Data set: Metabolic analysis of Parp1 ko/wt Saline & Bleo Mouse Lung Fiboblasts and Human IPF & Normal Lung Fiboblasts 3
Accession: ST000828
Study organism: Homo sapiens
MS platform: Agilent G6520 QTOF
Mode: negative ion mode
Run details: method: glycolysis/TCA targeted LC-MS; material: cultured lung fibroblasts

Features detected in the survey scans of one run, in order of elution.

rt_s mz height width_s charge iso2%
633 187.099 8.3e2 86 - -
633 305.033 7.7e2 5 - -
634 465.104 1.7e3 27 1 57
634 339.033 1.6e3 21 - -
634 447.258 1.2e3 27 - -
634 379.215 9.7e2 50 - -
634 425.102 7.5e2 15 - -
635 768.526 9.7e2 58 - -
635 757.955 7.5e2 9 - -
637 251.031 9.6e2 13 - -
638 253.215 9.8e2 11 - -
639 325.018 2.0e3 24 - -
639 262.058 8.7e2 20 - -
639 327.014 8.7e2 25 - -
639 681.356 7.9e2 13 - -
640 261.130 1.5e3 29 - -
640 250.036 1.0e3 7 - -
640 765.447 8.9e2 11 - -
640 262.061 8.1e2 14 - -
640 121.033 7.9e2 35 - -
642 181.965 2.4e3 42 - -
642 161.992 1.6e3 17 - -
642 316.061 1.1e3 18 - -
642 468.105 1.0e3 14 - -
642 227.108 9.4e2 18 - -
642 325.102 8.7e2 36 - -
642 877.440 8.5e2 17 1 -
642 303.050 7.8e2 36 - -
643 551.247 1.4e3 15 1 -
644 241.214 1.4e3 11 - -
644 195.032 1.3e3 28 - -
644 285.101 1.1e3 7 - -
644 327.018 8.3e2 6 - -
644 286.911 7.6e2 13 - -
645 204.066 1.2e3 28 - -
646 250.090 1.6e3 25 - -
647 572.296 2.8e3 14 1 13
648 571.289 9.8e2 16 - -
648 235.037 8.0e2 13 - -
649 582.255 2.8e3 15 1 45
